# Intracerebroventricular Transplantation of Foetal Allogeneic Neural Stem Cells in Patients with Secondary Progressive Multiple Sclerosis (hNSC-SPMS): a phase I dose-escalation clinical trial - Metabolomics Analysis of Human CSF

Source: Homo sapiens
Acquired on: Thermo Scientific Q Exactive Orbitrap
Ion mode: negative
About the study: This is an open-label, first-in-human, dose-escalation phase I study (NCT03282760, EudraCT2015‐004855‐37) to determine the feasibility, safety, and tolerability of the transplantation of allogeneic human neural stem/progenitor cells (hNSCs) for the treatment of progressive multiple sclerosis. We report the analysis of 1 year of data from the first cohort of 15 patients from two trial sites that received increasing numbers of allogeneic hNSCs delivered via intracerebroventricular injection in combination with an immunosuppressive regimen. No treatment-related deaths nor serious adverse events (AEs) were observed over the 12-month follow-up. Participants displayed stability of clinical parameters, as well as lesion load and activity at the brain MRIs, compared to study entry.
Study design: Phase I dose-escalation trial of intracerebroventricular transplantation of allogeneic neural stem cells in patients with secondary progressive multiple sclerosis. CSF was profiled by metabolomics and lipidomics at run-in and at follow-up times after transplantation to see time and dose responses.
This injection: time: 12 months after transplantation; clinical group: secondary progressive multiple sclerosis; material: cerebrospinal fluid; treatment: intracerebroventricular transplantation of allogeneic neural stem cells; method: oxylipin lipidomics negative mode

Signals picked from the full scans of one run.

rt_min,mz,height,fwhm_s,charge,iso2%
0.38,243.0999,2.6e4,6,-,-
0.38,180.0408,2.3e4,4,-,-
0.38,159.0303,2.2e4,7,-,-
0.38,229.0840,2.1e4,5,-,-
0.39,146.0350,8.9e4,9,-,-
0.39,173.0462,6.8e4,9,-,-
0.39,150.0300,6.3e4,8,-,-
0.39,138.0298,5.9e4,9,-,-
0.39,190.0617,5.0e4,10,-,-
0.39,149.0347,4.9e4,10,-,-
0.39,190.0729,4.8e4,9,-,-
0.39,137.0458,3.8e4,12,-,-
0.39,158.0715,3.5e4,29,-,-
0.39,244.0842,3.1e4,6,-,-
0.39,220.0839,2.9e4,8,-,-
0.39,210.0781,2.8e4,7,-,-
0.39,209.0676,2.8e4,4,-,-
0.39,167.0566,2.7e4,10,-,-
0.39,153.0297,2.5e4,8,-,-
0.39,212.0937,2.5e4,12,-,-
0.39,241.0839,2.4e4,8,-,-
0.39,226.0733,2.3e4,4,-,-
0.39,176.0570,2.2e4,6,-,-
0.39,206.0679,2.1e4,4,-,-
0.40,175.0618,1.5e5,10,-,-
0.40,157.0512,1.4e5,13,-,-
0.40,118.0399,1.1e5,14,-,-
0.40,179.0567,5.5e4,10,-,-
0.40,214.0732,5.3e4,9,-,-
0.40,172.0509,4.6e4,9,-,-
0.40,217.0728,4.2e4,9,-,-
0.40,200.0935,3.2e4,13,-,-
0.40,218.0680,2.8e4,7,-,-
0.40,246.0997,2.7e4,7,-,-
0.40,431.1237,2.6e4,8,-,-
0.40,240.0891,2.2e4,6,-,-
0.40,196.0622,2.2e4,6,-,-
0.40,140.0455,1.2e5,12,-,-
0.40,203.0570,3.9e4,7,-,-
0.40,213.0777,3.7e4,13,-,-
0.40,230.1045,3.6e4,26,-,-
0.40,177.0411,2.7e4,5,-,-
0.40,175.8609,2.6e4,12,-,-
0.40,135.0296,2.5e4,3,-,-
0.40,143.0353,2.4e4,3,-,-
0.40,230.0682,2.3e4,3,-,-
0.40,235.0835,2.2e4,4,-,-
0.41,131.0352,1.6e5,27,-,-
0.41,107.0351,1.5e5,16,-,-
0.41,152.0456,1.0e5,11,-,-
0.41,187.0619,9.8e4,10,-,-
0.41,119.0239,9.7e4,13,-,-
0.41,107.0431,9.0e4,20,-,-
0.41,178.0615,8.4e4,12,-,-
0.41,201.0776,7.8e4,12,-,-
0.41,193.0726,7.3e4,10,-,-
0.41,126.0297,5.8e4,12,-,-
0.41,158.0351,3.8e4,10,-,-
0.41,232.0839,3.6e4,9,-,-
0.41,188.0572,3.2e4,9,-,-
0.41,218.1044,2.7e4,20,-,-
0.41,133.0589,2.6e4,9,-,-
0.41,126.0185,2.4e4,7,-,-
0.41,121.0589,2.3e4,21,-,-
0.41,155.0355,2.3e4,5,-,-
0.41,259.9990,2.2e4,7,-,-
0.41,234.0996,2.1e4,6,-,-
0.42,186.0779,5.7e4,13,-,-
0.42,104.0421,4.3e4,17,-,-
0.42,228.0889,4.2e4,11,-,-
0.42,163.0506,3.8e4,11,-,-
0.42,183.0669,3.8e4,13,-,-
0.42,182.0565,3.2e4,9,-,-
0.42,208.0725,3.1e4,11,-,-
0.42,117.0446,2.5e4,29,-,-
0.42,170.0564,2.5e4,5,-,-
0.42,251.1151,2.4e4,13,-,-
0.42,185.0463,2.3e4,4,-,-
0.42,160.0618,2.2e4,11,-,-
0.42,197.0826,2.1e4,5,-,-
0.42,147.0304,2.9e4,6,-,-
0.42,115.0290,2.6e4,11,-,-
0.42,263.1153,2.4e4,11,-,-
0.42,140.0343,2.3e4,15,-,-
0.42,139.0615,2.1e4,8,-,-
0.43,242.1046,3.0e4,15,-,-
0.43,108.0555,2.7e4,18,-,-
0.43,255.1000,2.3e4,6,-,-
0.43,258.1000,2.3e4,5,-,-
0.43,186.9289,2.1e4,4,-,-
0.44,571.1119,3.0e4,8,-,-
0.45,135.0665,2.9e4,29,-,-
0.45,261.8512,2.2e4,9,-,-
0.46,322.8868,2.1e4,6,-,-
0.48,231.1250,2.6e4,6,-,-
0.48,200.0825,2.2e4,8,-,-
0.48,213.1130,2.1e4,13,-,-
0.48,112.0504,3.0e4,30,-,-
0.48,128.0706,2.9e4,8,-,-
0.48,249.1356,2.7e4,7,-,-
0.48,211.1085,2.2e4,5,-,-
0.48,250.1197,2.0e4,2,-,-
0.49,132.0656,2.3e4,6,-,-
0.49,584.1388,2.1e4,9,-,-
0.50,155.9019,2.1e4,7,-,-
0.50,169.0862,2.1e4,9,-,-
0.50,238.1197,2.1e4,4,-,-
0.50,183.8972,2.0e4,2,-,-
0.51,219.1249,2.6e4,6,-,-
0.51,261.1358,2.6e4,7,-,-
0.51,166.0865,2.1e4,5,-,-
0.51,210.1244,3.0e4,7,-,-
0.51,232.1201,2.8e4,25,-,-
0.51,232.1091,2.6e4,6,-,-
0.51,202.1081,2.4e4,7,-,-
0.51,132.0444,2.2e4,2,-,-
0.52,176.0921,3.1e4,7,-,-
0.52,140.0819,2.7e4,10,-,-
0.52,248.1405,2.4e4,6,-,-
0.53,157.0973,2.8e4,7,-,-
0.53,216.9950,3.8e4,3,-,-
0.54,290.9344,6.8e4,3,-,-
0.54,296.8773,5.2e4,3,-,-
0.54,171.9331,2.8e4,3,-,-
0.54,381.0539,2.7e4,2,-,-
0.54,162.8382,2.4e4,3,-,-
0.55,171.0142,3.1e5,4,1,14
0.55,402.9170,1.9e5,3,1,32
0.55,217.0202,1.4e5,4,-,-
0.55,232.9234,1.3e5,4,-,-
0.55,302.9298,1.2e5,3,-,-
0.55,596.0105,7.1e4,4,-,-
0.55,247.9112,6.6e4,4,-,-
0.55,308.8863,6.4e4,3,-,-
0.55,276.9611,6.2e4,2,-,-
0.55,302.9142,5.7e4,3,-,-
0.55,421.8369,5.4e4,2,-,-
0.55,230.9088,5.2e4,3,-,-
0.55,266.8854,4.7e4,3,-,-
0.55,143.0191,4.6e4,3,-,-
0.55,185.0300,4.3e4,3,-,-
0.55,310.8653,3.5e4,2,-,-
0.55,212.0048,3.5e4,3,-,-
0.55,354.8920,3.2e4,2,-,-
0.55,220.9238,3.2e4,2,-,-
0.55,210.9497,3.1e4,3,-,-
0.55,207.1135,2.9e4,7,-,-
0.55,164.9341,2.1e5,4,-,-
0.55,208.9606,1.2e5,4,-,-
0.55,294.8802,1.1e5,3,-,-
0.55,126.9876,9.6e4,4,-,-
0.55,231.9161,9.4e4,4,-,-
0.55,180.8989,7.8e4,5,-,-
0.55,314.9700,7.7e4,3,-,-
0.55,139.9829,7.2e4,4,-,-
0.55,529.0911,7.2e4,3,1,-
0.55,503.8675,7.0e4,2,-,-
0.55,308.9053,6.9e4,4,-,-
0.55,459.8710,6.9e4,3,-,-
0.55,416.9102,6.5e4,2,-,-
0.55,532.8686,6.1e4,5,-,-
0.55,516.8973,5.3e4,2,-,-
0.55,460.8676,5.0e4,2,-,-
0.55,330.9754,4.9e4,2,-,-
0.55,235.9216,4.8e4,3,-,-
0.55,344.8884,4.7e4,2,-,-
0.55,229.0203,4.5e4,4,-,-
0.55,197.0049,4.4e4,3,-,-
0.55,305.9274,4.3e4,3,-,-
0.55,299.0115,3.8e4,2,-,-
0.55,286.9750,3.8e4,2,-,-
0.55,286.9576,3.7e4,2,-,-
0.55,343.0016,3.3e4,1,-,-
0.55,225.8972,3.2e4,8,-,-
0.55,241.9644,3.2e4,2,-,-
0.55,670.0293,2.9e4,3,-,-
0.56,148.9488,3.3e5,4,1,43
0.56,131.9834,3.0e5,5,1,-
0.56,418.8895,2.8e5,3,1,54
0.56,322.9416,2.8e5,3,1,35
0.56,389.8869,2.3e5,3,-,-
0.56,384.9604,2.0e5,2,1,-
0.56,276.9542,1.4e5,3,-,-
0.56,255.9801,1.2e5,3,1,30
0.56,458.8696,1.1e5,3,-,-
0.56,256.9641,1.0e5,3,-,-
0.56,184.9028,9.4e4,4,-,-
0.56,316.9855,8.3e4,2,-,-
0.56,200.9887,7.3e4,4,-,-
0.56,248.9190,7.3e4,3,-,-
0.56,534.8692,6.4e4,2,-,-
0.56,260.9191,6.2e4,3,-,-
0.56,146.9695,5.9e4,3,-,-
0.56,378.9076,5.9e4,2,-,-
0.56,142.9826,5.6e4,3,-,-
0.56,298.8842,5.4e4,3,-,-
0.56,461.8681,5.3e4,2,-,-
0.56,331.0012,5.0e4,3,-,-
0.56,680.0576,4.8e4,4,-,-
0.56,392.8957,4.6e4,5,-,-
